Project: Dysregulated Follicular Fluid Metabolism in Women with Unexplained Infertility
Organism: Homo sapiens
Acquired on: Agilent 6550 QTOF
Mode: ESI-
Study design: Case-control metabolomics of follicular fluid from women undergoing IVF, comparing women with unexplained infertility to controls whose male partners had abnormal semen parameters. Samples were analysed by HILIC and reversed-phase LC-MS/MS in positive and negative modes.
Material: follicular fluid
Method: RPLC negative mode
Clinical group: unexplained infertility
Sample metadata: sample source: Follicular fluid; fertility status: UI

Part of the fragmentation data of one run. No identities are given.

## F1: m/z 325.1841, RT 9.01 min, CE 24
{"peakList": [[116.0728,1],[150.0994,2],[153.0574,2],[155.9922,1],[167.0133,1],[170.0051,3],[182.9840,3],[183.0128,34],[184.0170,11],[184.0449,2],[185.0038,3],[197.0267,37],[197.0622,2],[198.0322,15],[199.0317,3],[211.0395,2],[212.0507,2],[226.0676,3],[238.9875,1],[240.0683,2],[256.9732,1],[261.2211,1],[265.2548,2],[281.1208,2],[299.2040,2],[304.9944,2],[308.9972,2],[325.1840,100]]}

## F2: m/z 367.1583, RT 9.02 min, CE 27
{"peakList": [[115.0500,3],[142.1243,3],[144.0318,3],[161.0873,3],[167.0451,3],[184.0166,4],[197.0056,3],[204.9921,6],[222.9993,8],[225.0118,9],[244.9746,15],[264.9963,3],[271.2269,4],[289.0149,3],[302.9850,5],[306.9805,3],[308.9544,8],[308.9918,3],[309.3228,3],[311.1674,12],[318.9831,5],[324.2943,7],[328.9811,13],[330.0002,5],[348.9934,3],[350.9705,7],[351.2753,3],[367.1573,100]]}

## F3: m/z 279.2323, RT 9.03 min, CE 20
{"peakList": [[121.9777,11],[132.9904,9],[140.9932,1],[149.0029,3],[151.9902,5],[162.9971,6],[164.9946,2],[166.9769,3],[171.0195,7],[173.0018,15],[181.0107,6],[192.9805,7],[193.0863,3],[200.0673,4],[207.2070,5],[210.8771,8],[228.9551,10],[228.9865,6],[231.0054,6],[232.9582,9],[235.1624,3],[239.0174,2],[240.9855,9],[252.9917,10],[260.2147,8],[261.0692,5],[266.1800,1],[279.2329,100]]}

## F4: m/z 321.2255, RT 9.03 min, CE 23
{"peakList": [[113.0991,7],[136.0023,10],[136.9992,14],[160.9848,6],[183.0118,41],[184.0193,20],[197.0266,43],[198.0378,14],[206.9877,11],[209.0507,6],[209.0942,54],[210.0991,5],[211.0399,11],[226.0461,7],[240.9810,8],[245.0250,7],[252.9894,8],[254.9841,10],[256.9809,15],[260.9910,11],[265.0912,9],[266.1519,10],[272.9947,9],[277.2529,12],[280.9803,7],[302.9918,10],[304.9817,12],[321.2209,100]]}

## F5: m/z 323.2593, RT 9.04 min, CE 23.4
{"peakList": [[123.0440,5],[165.0556,2],[170.0058,15],[170.9785,3],[175.1146,3],[178.9973,4],[183.0120,100],[184.0143,5],[185.0082,2],[197.0270,100],[197.9954,3],[198.0337,26],[199.0071,2],[209.0298,4],[211.0461,6],[218.9960,3],[223.0451,4],[225.0589,2],[226.0679,3],[240.0874,3],[241.0728,4],[256.9799,6],[281.2471,4],[297.1396,3],[304.9883,4],[323.2599,3]]}

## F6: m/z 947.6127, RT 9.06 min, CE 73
{"peakList": [[140.0096,7],[196.0378,16],[243.0123,2],[255.2331,100],[256.1986,3],[256.2374,11],[325.1852,2]]}

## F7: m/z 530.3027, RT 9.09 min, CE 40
{"peakList": [[152.9955,2],[168.0421,4],[224.0693,7],[255.2332,100],[255.3151,3],[256.2372,22]]}

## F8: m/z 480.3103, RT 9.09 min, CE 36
{"peakList": [[152.9962,5],[168.0428,5],[224.0707,8],[255.2337,100],[256.2369,19]]}

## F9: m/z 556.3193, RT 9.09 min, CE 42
{"peakList": [[152.9960,2],[168.0443,5],[224.0698,9],[279.2324,3],[281.2491,100],[282.2516,21]]}

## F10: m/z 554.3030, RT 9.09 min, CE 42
{"peakList": [[152.9947,4],[168.0430,6],[224.0690,14],[279.2329,33],[280.2351,5],[281.2488,100],[282.2518,15]]}

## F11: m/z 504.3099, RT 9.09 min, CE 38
{"peakList": [[152.9963,7],[168.0420,7],[224.0687,13],[242.0779,3],[279.2328,30],[280.2364,5],[281.2484,100],[282.2519,17]]}

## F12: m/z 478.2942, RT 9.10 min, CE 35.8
{"peakList": [[152.9960,3],[168.0433,4],[224.0696,7],[255.2340,100],[256.2367,19],[281.2492,4]]}

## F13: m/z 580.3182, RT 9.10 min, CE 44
{"peakList": [[104.9743,2],[152.9915,2],[168.0435,6],[224.0698,22],[303.2356,5],[305.2476,100],[306.2517,32],[307.2628,15],[308.2672,3]]}

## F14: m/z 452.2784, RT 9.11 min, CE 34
{"peakList": [[112.0537,2],[113.0974,4],[140.0113,9],[159.0959,3],[171.0999,3],[196.0367,8],[199.1326,2],[204.9577,2],[227.1980,2],[248.9928,3],[255.2337,100],[256.2369,21],[257.2374,2],[322.9611,2],[333.9969,2],[411.3492,2]]}

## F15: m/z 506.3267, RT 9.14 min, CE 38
{"peakList": [[152.9946,8],[168.0417,8],[169.0448,2],[224.0688,9],[281.2495,100],[282.2517,25],[283.2592,4]]}

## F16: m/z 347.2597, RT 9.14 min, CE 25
{"peakList": [[106.9945,15],[140.9611,38],[151.0023,73],[171.1485,17],[171.1652,9],[188.9905,28],[202.1013,15],[210.1666,8],[216.9886,22],[221.1579,24],[222.9428,10],[227.0005,30],[231.2012,65],[240.9426,100],[240.9854,5],[250.9911,48],[259.9915,14],[260.9904,38],[271.1683,13],[279.9946,30],[288.9837,16],[289.0452,18],[290.9835,54],[306.9723,28],[308.9962,44],[320.0253,72],[328.9902,26]]}

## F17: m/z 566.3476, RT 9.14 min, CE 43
{"peakList": [[168.0419,4],[224.0322,2],[224.0710,3],[281.1909,5],[281.2489,100],[282.2539,20],[283.2621,6],[293.2463,3],[430.3503,2]]}

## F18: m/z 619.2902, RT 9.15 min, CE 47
{"peakList": [[134.9851,3],[144.9905,3],[152.9960,100],[161.0466,3],[177.1161,4],[216.9850,3],[222.9975,7],[228.0194,6],[230.9771,4],[231.2087,3],[241.0122,60],[242.0144,4],[259.0253,3],[263.2072,4],[292.9718,4],[299.1870,3],[303.2335,28],[303.2759,3],[304.2384,12],[305.2497,19],[306.2058,3],[306.2536,9],[314.9685,4],[315.0471,4],[336.9941,3],[337.1995,5],[424.0111,4],[446.2697,4]]}

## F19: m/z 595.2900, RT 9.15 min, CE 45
{"peakList": [[102.9572,21],[106.1234,3],[112.9869,5],[152.9953,100],[153.9933,7],[166.9922,7],[169.0038,4],[236.9812,3],[240.9692,5],[241.0133,61],[242.0144,7],[242.9904,4],[255.1837,5],[256.2369,3],[272.9943,4],[279.2326,97],[280.2362,27],[281.2467,47],[282.2493,6],[304.9840,5],[327.9940,4],[337.9792,3],[342.9679,3],[372.0019,4],[377.9865,4],[390.9711,4],[392.9830,5],[595.2833,3]]}

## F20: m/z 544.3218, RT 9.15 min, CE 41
{"peakList": [[168.0426,5],[224.0703,8],[269.2487,100],[270.2156,2],[270.2509,21]]}

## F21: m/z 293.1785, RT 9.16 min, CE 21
{"peakList": [[106.9924,4],[108.9897,2],[121.0284,3],[128.9849,2],[146.0237,3],[168.9927,2],[178.9959,7],[183.0128,18],[197.0266,7],[214.9621,3],[220.1441,2],[226.9954,4],[228.9921,9],[233.0049,3],[234.0798,3],[235.0238,4],[236.9920,6],[245.9992,5],[248.9984,7],[251.2390,2],[252.9529,4],[253.0027,5],[256.9836,2],[264.9941,4],[268.9880,3],[272.9897,3],[274.9948,6],[293.1787,100]]}

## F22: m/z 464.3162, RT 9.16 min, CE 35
{"peakList": [[113.0967,7],[125.0941,4],[129.0926,5],[134.9862,4],[140.0125,12],[141.1231,4],[152.9970,35],[153.9984,7],[168.0432,100],[224.0695,33],[225.0748,7],[226.0008,6],[237.2176,5],[239.2375,40],[240.2367,11],[241.2188,6],[256.9748,5],[269.2455,22],[279.2320,7],[289.2477,7],[320.9981,4],[377.2481,39],[403.2613,4],[429.3379,5],[430.3374,4],[446.3362,9],[447.3452,5],[464.3159,14]]}

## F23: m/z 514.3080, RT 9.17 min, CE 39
{"peakList": [[122.9871,3],[137.0009,3],[152.9961,7],[168.0431,100],[169.0452,5],[224.0686,57],[225.0643,4],[239.2374,58],[240.2425,9],[241.2170,9],[279.2336,3],[331.0005,3],[340.9822,4],[372.9872,3],[375.2333,4],[376.2309,3],[377.2456,28],[378.2512,5],[395.2573,6],[456.9843,3],[464.2711,4],[464.3141,15],[465.3196,8],[466.2427,4],[466.3303,59],[467.2919,4],[467.3338,17],[476.9752,3]]}

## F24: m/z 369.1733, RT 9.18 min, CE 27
{"peakList": [[121.0259,5],[130.9897,3],[178.9818,2],[183.0119,2],[192.9875,2],[211.2040,2],[217.9910,2],[224.9856,4],[226.9897,5],[228.9908,3],[240.0662,2],[248.9916,5],[249.1572,2],[293.0041,2],[302.9808,4],[304.9397,2],[304.9849,4],[308.2565,2],[309.2722,2],[310.9713,3],[311.1669,3],[312.1732,3],[315.9642,2],[324.2975,2],[330.9804,2],[333.2527,3],[343.0038,2],[369.1719,100]]}

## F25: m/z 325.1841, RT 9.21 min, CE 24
{"peakList": [[119.0503,2],[131.0101,2],[148.0780,2],[170.0069,2],[183.0117,63],[184.0160,9],[185.0067,3],[185.0241,1],[197.0265,10],[198.0361,2],[199.0366,2],[212.0461,2],[240.0809,2],[267.1038,2],[268.9802,2],[276.9850,1],[308.9907,1],[325.1842,100]]}

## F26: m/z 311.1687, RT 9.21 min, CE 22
{"peakList": [[120.0535,2],[170.0041,3],[182.9742,2],[183.0122,74],[184.0175,24],[185.0068,5],[185.0229,5],[195.1382,2],[197.0298,3],[198.0381,2],[210.9884,2],[211.0408,3],[226.0679,2],[246.9967,2],[247.2097,2],[249.1902,4],[250.9962,2],[252.9870,6],[268.2290,2],[273.9974,5],[291.0023,2],[292.9475,2],[311.1687,100]]}

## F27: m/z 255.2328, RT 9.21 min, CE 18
{"peakList": [[120.0118,12],[192.9889,6],[213.0062,2],[216.9834,2],[235.0005,8],[236.0017,5],[237.2275,4],[255.2329,100]]}

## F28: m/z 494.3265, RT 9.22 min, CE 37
{"peakList": [[152.9962,6],[168.0422,5],[224.0677,9],[237.1370,2],[251.2394,3],[269.2487,100],[270.2513,18],[316.9749,3],[331.0005,2]]}

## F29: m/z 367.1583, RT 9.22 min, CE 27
{"peakList": [[149.0901,4],[150.0949,4],[163.1835,3],[166.0965,5],[178.9929,13],[184.9862,4],[203.0132,3],[205.0125,3],[212.9813,5],[216.9787,4],[235.0039,4],[242.0090,4],[253.9624,8],[254.9728,5],[264.9776,7],[282.9799,4],[283.0090,3],[296.1693,4],[303.0421,3],[305.2809,3],[306.2611,4],[307.3039,3],[308.9844,3],[311.1675,9],[327.9980,3],[328.9798,15],[349.2753,9],[367.1563,100]]}

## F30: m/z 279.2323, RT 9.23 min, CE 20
{"peakList": [[111.0054,5],[125.8289,3],[126.8901,9],[146.1204,9],[148.0079,8],[152.9987,3],[164.9948,23],[166.9732,3],[166.9908,8],[183.0121,11],[187.0329,12],[188.9933,8],[214.9908,3],[216.9878,10],[218.9883,7],[225.2106,4],[228.9882,10],[232.9838,10],[236.1604,5],[236.9976,12],[239.0282,4],[240.9871,7],[241.7759,8],[252.9863,5],[254.9868,5],[259.0215,6],[260.9961,5],[279.2340,100]]}

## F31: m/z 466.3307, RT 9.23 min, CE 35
{"peakList": [[125.0977,6],[165.0541,5],[168.0229,14],[168.0428,100],[169.0335,5],[169.0464,8],[169.0841,8],[171.1044,7],[221.0156,5],[224.0728,6],[237.2174,4],[238.9696,5],[241.2194,8],[265.0905,4],[269.2498,24],[270.2518,13],[278.9838,16],[279.2302,6],[302.9899,7],[318.9789,5],[376.9787,5],[377.2152,5],[377.2493,45],[378.2509,10],[395.2581,7],[423.3832,7],[449.3642,5],[466.3312,45]]}

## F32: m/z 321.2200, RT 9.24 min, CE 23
{"peakList": [[108.9861,2],[124.9976,3],[137.0028,4],[170.0092,2],[178.9929,4],[183.0117,100],[184.0187,11],[197.0281,19],[198.0360,5],[198.9958,3],[209.0945,19],[210.1044,4],[212.0493,4],[215.9844,3],[216.9891,2],[225.0441,3],[235.0006,3],[243.0115,3],[256.9738,3],[261.2160,3],[272.9964,3],[281.1158,2],[282.1153,4],[282.9223,3],[282.9818,3],[302.9846,8],[321.2204,31]]}

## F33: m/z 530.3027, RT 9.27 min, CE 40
{"peakList": [[168.0403,2],[224.0694,8],[255.2334,100],[255.3200,2],[256.2371,22]]}

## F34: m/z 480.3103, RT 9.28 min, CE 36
{"peakList": [[152.9933,4],[168.0420,4],[224.0695,9],[255.2339,100],[256.2361,24],[257.2403,2],[283.2643,10]]}

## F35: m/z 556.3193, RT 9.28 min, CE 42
{"peakList": [[152.9930,3],[168.0432,6],[224.0679,9],[279.2347,3],[281.2495,100],[282.2521,20],[283.2642,15],[284.2640,3]]}

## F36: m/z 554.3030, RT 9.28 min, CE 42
{"peakList": [[152.9953,3],[168.0427,4],[224.0693,10],[242.0800,2],[279.2325,7],[280.2365,2],[281.2492,100],[282.2520,15],[283.2636,5]]}

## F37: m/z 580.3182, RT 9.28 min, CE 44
{"peakList": [[152.9941,8],[168.0429,12],[194.9863,2],[224.0694,20],[233.2294,2],[242.0809,3],[279.2329,2],[299.2269,2],[303.2334,4],[305.2036,3],[305.2493,100],[306.2498,25],[307.2645,52],[308.2688,13]]}

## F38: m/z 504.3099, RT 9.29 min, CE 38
{"peakList": [[152.9948,5],[168.0430,6],[224.0690,10],[242.0798,2],[279.2331,10],[281.2491,100],[282.2519,22],[283.2631,6]]}

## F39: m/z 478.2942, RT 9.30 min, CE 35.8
{"peakList": [[152.9955,3],[168.0432,4],[224.0695,7],[255.2337,100],[256.2368,20],[283.2645,10],[284.2665,2]]}

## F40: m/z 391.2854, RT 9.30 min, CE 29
{"peakList": [[116.0697,19],[130.0873,50],[141.0934,34],[144.0028,29],[149.0986,17],[187.0021,25],[223.1674,28],[245.0029,14],[275.2396,15],[276.9894,16],[299.1075,16],[312.9757,14],[313.2176,24],[313.2530,17],[314.2234,24],[324.9964,14],[329.2832,30],[331.2790,20],[346.9814,23],[347.2983,100],[348.2483,27],[348.2945,40],[352.9869,26],[372.9919,14],[373.2707,17],[375.2904,17],[376.2958,24],[391.2892,16]]}

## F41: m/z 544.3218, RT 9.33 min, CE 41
{"peakList": [[152.9961,4],[168.0159,2],[168.0419,8],[224.0684,10],[242.0811,3],[269.2490,100],[270.2516,24],[492.3423,2]]}

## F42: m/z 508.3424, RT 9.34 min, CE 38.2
{"peakList": [[152.9943,4],[168.0437,6],[224.0682,8],[281.2492,4],[282.2541,4],[283.2232,5],[283.2641,100],[284.2674,24],[285.2691,4]]}

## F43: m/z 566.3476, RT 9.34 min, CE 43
{"peakList": [[116.9944,2],[122.9850,2],[150.9753,3],[152.9946,11],[168.0453,3],[170.9985,2],[211.1300,2],[224.0703,14],[242.0784,2],[281.1992,3],[281.2482,100],[282.2508,25],[283.2639,58],[284.2669,9],[333.9837,3],[352.9809,2],[440.9814,2],[506.3577,2]]}

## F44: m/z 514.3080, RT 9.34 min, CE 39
{"peakList": [[152.9939,17],[168.0108,4],[168.0427,100],[169.0471,4],[171.1023,3],[224.0702,56],[225.0728,10],[237.2224,3],[238.2228,3],[239.2378,38],[240.2418,6],[241.1808,3],[241.2160,4],[279.2336,3],[297.2244,2],[326.9963,3],[338.9914,3],[375.2309,8],[377.2473,30],[377.2898,3],[378.2502,8],[395.2566,6],[438.0180,2],[464.3153,23],[465.3165,6],[466.3313,69],[467.3332,16],[468.3384,4]]}

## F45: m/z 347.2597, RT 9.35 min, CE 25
{"peakList": [[120.9909,29],[128.9966,64],[166.9940,58],[170.9879,53],[216.9873,75],[222.9825,25],[232.9825,38],[235.9802,33],[240.9862,79],[243.1316,36],[254.9777,38],[255.2341,58],[266.9824,100],[277.9939,34],[278.9755,30],[279.9835,61],[280.9896,96],[288.0042,40],[290.9783,44],[296.9786,53],[306.9984,19],[308.9787,55],[311.1733,45],[327.9912,20],[328.9861,60],[330.9742,23],[334.1431,36],[335.0921,38]]}

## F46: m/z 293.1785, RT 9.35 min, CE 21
{"peakList": [[108.9763,4],[116.9912,4],[118.9930,10],[129.8603,2],[136.0774,3],[146.9868,8],[155.1445,2],[178.9879,4],[182.9982,4],[183.0156,5],[192.1131,4],[193.0091,4],[193.1650,3],[212.0419,4],[216.9885,1],[221.1534,1],[228.9889,9],[235.0023,2],[237.1101,4],[244.9920,5],[254.9616,5],[255.0011,7],[255.9529,3],[256.9727,4],[266.9753,2],[272.9998,2],[276.9906,7],[293.1803,100]]}

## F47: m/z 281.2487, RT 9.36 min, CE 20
{"peakList": [[102.0094,6],[108.0292,18],[125.0027,7],[145.9944,5],[147.0069,3],[152.9845,9],[156.9820,4],[157.0075,9],[159.0035,15],[166.9773,7],[174.9899,8],[178.9893,7],[194.9582,3],[210.1970,5],[216.9577,4],[216.9894,25],[217.9899,3],[222.9848,14],[225.2212,5],[230.9856,8],[232.9803,7],[240.9846,4],[244.9785,4],[254.9676,11],[254.9869,9],[262.9969,11],[265.2605,4],[281.2488,100]]}

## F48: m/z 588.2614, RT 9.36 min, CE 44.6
{"peakList": [[112.9035,18],[119.0901,15],[134.0615,30],[152.9941,41],[204.9894,31],[224.0709,23],[248.9706,18],[255.2316,62],[256.2372,39],[276.0003,16],[282.9951,25],[303.0081,21],[303.2330,16],[305.2502,100],[306.2542,18],[307.2559,21],[314.9861,25],[321.9910,21],[323.0097,20],[326.1860,16],[328.9836,16],[330.9707,29],[337.0151,16],[338.9855,16],[339.0511,24],[348.9949,19],[358.9758,17],[489.9765,16]]}

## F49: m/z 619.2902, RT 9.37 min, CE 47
{"peakList": [[110.9839,4],[118.9877,4],[124.9910,3],[129.0139,4],[152.9948,100],[154.0023,4],[171.0059,3],[182.9833,3],[223.0009,4],[233.1161,3],[241.0109,41],[259.0197,3],[303.2332,20],[304.2351,3],[304.9763,3],[305.2485,49],[306.2481,12],[307.2416,3],[313.0318,3],[314.9993,3],[315.0498,12],[332.9930,4],[344.9995,3],[378.0069,3],[402.9811,3],[412.9833,4],[520.9617,3],[522.3425,3]]}

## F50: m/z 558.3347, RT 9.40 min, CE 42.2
{"peakList": [[168.0425,5],[224.0696,10],[281.2496,17],[282.2529,3],[283.2649,100],[284.2665,23]]}

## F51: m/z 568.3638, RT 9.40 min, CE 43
{"peakList": [[152.9966,7],[168.0438,5],[224.0689,8],[225.0692,3],[240.9939,2],[255.2299,5],[281.2480,3],[283.2046,3],[283.2649,100],[284.2664,13],[295.2643,4]]}
